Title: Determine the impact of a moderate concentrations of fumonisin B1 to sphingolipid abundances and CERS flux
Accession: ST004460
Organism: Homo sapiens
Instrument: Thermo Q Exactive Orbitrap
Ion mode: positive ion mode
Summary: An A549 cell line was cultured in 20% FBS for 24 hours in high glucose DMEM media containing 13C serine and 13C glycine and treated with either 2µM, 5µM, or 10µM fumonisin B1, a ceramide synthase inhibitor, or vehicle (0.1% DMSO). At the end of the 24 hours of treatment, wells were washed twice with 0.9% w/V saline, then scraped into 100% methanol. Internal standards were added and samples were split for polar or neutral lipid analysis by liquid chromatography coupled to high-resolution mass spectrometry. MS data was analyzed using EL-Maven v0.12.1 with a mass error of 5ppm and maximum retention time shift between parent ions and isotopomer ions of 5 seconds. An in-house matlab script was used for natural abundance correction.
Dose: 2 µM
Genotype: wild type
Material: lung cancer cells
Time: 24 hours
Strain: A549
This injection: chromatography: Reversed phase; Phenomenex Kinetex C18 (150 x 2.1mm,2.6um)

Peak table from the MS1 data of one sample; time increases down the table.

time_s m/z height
814 663.587 1.8e5
814 945.714 1.7e5
814 394.336 6.8e5
814 702.549 6.5e5
814 892.740 5.7e5
814 680.613 3.3e5
814 727.701 2.9e5
814 822.709 2.1e5
814 1399.311 2.1e5
814 761.626 2.1e5
814 716.620 2.0e5
814 632.531 2.0e5
815 805.708 1.1e6
815 1498.412 9.0e5
815 784.623 8.5e5
815 647.670 7.0e5
815 960.897 6.8e5
815 803.700 6.4e5
815 840.720 4.7e5
815 860.696 2.9e5
815 825.654 2.8e5
815 645.655 2.4e5
815 878.661 1.9e5
815 1451.258 1.8e5
815 492.427 1.6e5
815 825.681 1.6e5
815 1025.837 3.7e5
815 827.672 3.0e5
815 944.711 2.2e5
816 664.697 4.7e5
816 1504.409 3.2e5
816 1503.275 2.1e5
816 806.605 1.9e5
816 824.651 5.8e5
816 916.678 4.0e5
816 501.476 3.0e5
816 684.650 2.6e5
817 855.663 1.2e6
817 895.641 5.0e5
817 1246.034 3.9e5
817 378.212 3.0e5
817 1275.514 2.1e5
817 637.624 1.9e5
817 875.672 1.9e5
817 778.609 1.7e5
817 788.749 6.8e5
817 847.717 5.8e5
817 634.613 4.5e5
817 839.187 4.1e5
817 1024.834 4.0e5
817 780.616 2.8e5
817 652.624 2.1e5
817 1553.444 1.8e5
817 941.681 1.6e5
818 853.657 9.7e5
818 1632.401 7.7e5
818 897.649 6.2e5
818 1630.395 2.9e5
818 831.723 2.7e5
818 714.604 2.6e5
818 654.630 2.4e5
818 1235.041 2.1e5
818 1653.381 1.8e5
818 921.692 1.7e5
818 806.670 7.7e5
818 1247.037 5.6e5
818 845.711 4.3e5
818 896.645 3.1e5
818 838.184 2.4e5
818 899.646 2.3e5
818 830.604 2.0e5
818 715.607 2.0e5
818 1245.533 1.9e5
819 760.220 1.8e5
819 606.610 1.6e6
819 808.623 6.9e5
819 824.697 6.1e5
819 636.620 4.1e5
819 924.668 3.0e5
819 922.661 2.8e5
819 898.650 2.4e5
819 1277.017 2.2e5
819 922.771 2.0e5
819 836.180 1.7e5
819 616.464 1.5e5
820 500.472 8.0e5
820 646.602 4.5e5
820 644.595 3.6e5
820 882.696 3.0e5
820 940.676 1.5e5
821 604.603 1.4e6
821 624.620 1.0e6
821 622.614 8.8e5
821 784.733 8.0e5
821 628.552 4.5e5
821 829.688 2.9e5
821 803.693 2.7e5
821 720.657 2.3e5
821 792.781 1.7e5
821 863.698 1.4e6
821 537.525 9.7e5
821 840.648 2.6e5
821 652.588 2.4e5
821 838.777 2.3e5
821 923.664 2.1e5
821 572.562 2.0e5
821 896.755 1.8e5
822 555.535 9.0e5
822 1445.362 5.2e5
822 1492.349 2.6e5
822 669.543 1.8e5
822 747.611 1.5e5
822 1423.381 4.0e5
822 834.638 1.9e5
823 865.706 1.5e6
823 818.666 1.2e6
823 876.685 6.1e5
823 1060.641 2.1e5
823 877.797 2.0e5
823 635.650 1.8e5
823 619.652 1.9e6
823 654.667 1.9e6
823 1332.322 1.3e6
823 693.629 1.1e6
823 1310.340 7.5e5
823 1331.316 2.9e5
823 607.652 2.5e5
823 660.490 1.8e5
824 676.649 1.0e6
824 906.696 2.5e5
824 780.708 1.9e5
824 881.748 1.5e5
824 836.771 1.3e6
824 718.650 1.0e6
824 1327.285 5.6e5
824 1325.279 3.0e5
824 1305.303 3.0e5
824 613.612 2.2e5
824 1061.643 2.0e5
824 1535.412 1.7e5
824 1303.295 1.6e5
825 670.611 1.6e6
825 614.615 3.6e5
825 723.606 3.3e5
825 989.931 3.0e5
825 1274.195 4.0e5
825 846.672 3.4e5
825 612.608 3.1e5
826 802.633 1.4e6
826 688.591 2.0e5
826 679.431 1.8e5
826 619.616 1.0e6
826 537.572 7.6e5
826 824.615 2.9e5
826 962.905 1.9e5
826 597.546 1.6e5
827 341.305 1.4e6
827 879.742 5.8e5
827 661.614 3.9e5
827 847.676 2.7e5
827 852.802 2.6e5
827 313.274 8.0e5
827 635.502 4.1e5
827 910.787 3.0e5
827 1216.067 2.0e5
828 624.571 7.7e5
828 988.928 4.0e5
828 740.620 1.9e5
828 867.666 5.3e5
828 893.743 4.0e5
829 852.685 1.4e6
829 874.668 2.0e5
829 563.540 4.1e5
829 572.562 3.7e5
830 577.518 6.2e5
830 581.551 3.1e5
830 810.638 2.3e5
831 866.662 1.0e6
831 1362.946 3.6e5
832 828.649 1.2e6
832 850.631 3.1e5
832 687.629 2.5e5
832 1516.424 2.2e5
832 1367.902 2.0e5
834 822.675 1.3e6
834 828.721 3.0e5
834 850.703 2.7e5
834 690.604 2.1e5
834 826.715 1.9e5
834 367.321 2.4e5
835 848.694 1.8e5
835 880.834 1.6e6
835 975.822 5.4e5
835 998.819 5.1e5
836 892.678 1.5e6
836 1007.885 3.2e5
836 894.685 1.8e5
836 624.630 2.2e5
836 674.646 2.0e5
837 626.636 3.4e5
837 676.651 1.9e5
837 893.682 8.1e5
837 339.290 6.9e5
837 661.518 3.1e5
837 656.635 2.9e5
837 882.841 2.9e5
837 945.733 2.1e5
837 976.825 2.0e5
837 696.628 1.7e5
837 623.562 1.6e5
838 929.758 1.0e6
838 974.818 7.8e5
838 942.756 4.6e5
838 522.562 3.4e5
838 632.636 2.2e5
839 841.705 5.6e5
839 1006.881 4.4e5
839 999.822 3.9e5
839 598.578 2.6e5
839 854.656 1.2e6
839 943.760 3.1e5
839 876.637 2.2e5
839 874.632 2.0e5
839 711.630 1.6e5
840 931.765 2.4e5
840 852.650 7.6e5
841 688.622 1.1e6
841 706.603 1.7e5
842 666.641 1.6e6
842 944.712 4.9e5
842 840.721 4.5e5
842 633.629 3.0e5
842 919.698 2.7e5
842 676.661 1.5e5
843 652.654 4.3e5
843 856.725 8.3e5
843 845.740 2.5e5
843 674.632 2.1e5
844 878.704 7.3e5
844 880.714 7.0e5
844 851.699 5.1e5
844 838.714 5.0e5
844 878.666 3.7e5
844 1371.935 2.2e5
844 894.697 1.3e6
844 620.626 1.1e6
844 618.619 1.1e6
844 619.623 6.9e5
844 1388.962 6.6e5
844 660.617 6.3e5
844 638.637 5.7e5
844 636.630 5.3e5
844 918.695 4.9e5
844 658.612 3.9e5
844 861.734 2.9e5
844 1393.918 2.9e5
844 885.790 2.5e5
844 780.782 1.9e5
845 666.604 7.6e5
846 631.567 6.0e5
846 671.559 4.7e5
846 916.679 2.0e5
847 716.620 4.1e5
847 677.685 2.7e5
847 986.819 1.6e5
847 832.681 1.6e5
848 647.645 1.8e5
848 682.640 1.8e5
849 644.635 2.6e5
849 686.634 2.4e5
849 662.645 2.2e5
849 646.642 4.0e5
849 664.652 2.6e5
849 637.624 1.9e5
850 680.634 1.8e6
850 942.694 4.1e5
850 1333.324 1.7e5
850 846.294 6.6e5
850 1328.288 2.7e5
850 808.620 1.5e5
851 681.637 8.1e5
851 783.758 1.7e5
852 1327.284 5.4e5
852 778.802 1.9e5
852 818.656 1.7e5
852 786.638 5.6e5
853 1331.237 2.6e5
854 1326.281 5.5e5
854 889.787 1.9e5
854 1027.794 1.8e5
855 858.696 5.9e5
856 899.791 5.0e5
856 1414.977 5.0e5
856 689.564 3.6e5
856 947.731 2.2e5
856 1028.295 1.5e5
856 992.772 2.2e5
857 1419.933 2.6e5
858 828.685 3.9e5
858 804.685 3.6e5
858 862.712 2.2e5
858 812.654 2.2e5
858 1319.237 9.6e5
858 842.737 4.3e5
858 1324.192 4.1e5
858 864.718 3.7e5
858 946.728 2.6e5
858 621.629 1.6e5
859 840.730 3.5e5
859 690.567 1.6e5
861 1364.962 5.2e5
861 1369.917 2.5e5
861 1347.935 1.8e5
862 884.712 8.1e5
862 1591.443 2.0e5
862 712.682 1.6e5
863 1370.920 2.0e5
863 854.701 2.9e5
863 1402.977 1.5e5
863 897.634 1.5e5
865 968.771 4.6e5
865 558.559 1.9e5
867 830.701 9.3e5
867 969.775 3.6e5
867 662.645 1.5e5
868 664.651 2.4e5
868 1446.951 1.5e5
869 1440.992 3.3e5
869 922.727 4.1e5
869 913.805 3.0e5
869 556.531 2.5e5
870 1351.375 9.5e5
870 1350.374 6.8e5
870 1325.235 2.1e5
870 616.630 8.7e5
870 867.721 6.0e5
870 1326.279 6.0e5
870 1324.272 5.0e5
870 690.607 4.8e5
870 865.714 4.8e5
870 856.716 2.9e5
870 689.604 2.1e5
870 1302.290 2.0e5
870 1323.268 1.9e5
870 603.627 1.8e5
870 908.711 1.8e5
870 938.809 1.6e5
871 614.624 4.5e5
871 864.793 3.3e5
871 615.627 3.0e5
871 923.731 2.6e5
871 688.601 2.4e5
871 1373.950 8.2e5
871 1417.914 4.0e5
871 748.542 1.6e5
872 1439.895 2.0e5
872 1395.932 1.3e6
872 937.806 4.2e5
872 857.720 1.9e5
873 656.583 4.7e5
873 868.678 3.1e5
873 867.743 2.6e5
874 862.787 1.7e6
874 768.708 1.2e6
874 565.556 6.9e5
874 605.549 5.8e5
874 583.566 5.6e5
874 706.744 4.0e5
874 689.717 3.9e5
874 848.702 3.8e5
874 313.274 2.1e5
874 800.690 2.1e5
874 936.802 6.4e5
874 679.671 5.1e5
874 912.803 4.1e5
874 918.756 3.7e5
874 699.648 3.6e5
874 677.664 3.5e5
874 701.653 3.4e5
874 806.724 1.7e5
874 523.473 1.5e5
875 660.657 1.6e6
875 658.650 7.0e5
875 676.661 4.9e5
875 659.653 4.9e5
875 773.663 2.0e5
876 847.699 1.1e6
876 698.643 3.2e5
876 689.645 3.0e5
876 832.671 1.5e6
876 678.667 1.1e6
876 700.649 7.4e5
876 852.646 2.8e5
876 780.760 1.7e5
877 830.664 1.1e6
877 854.653 3.6e5
879 587.586 4.6e5
879 341.305 3.1e5
879 878.661 1.5e5
880 642.604 1.0e6
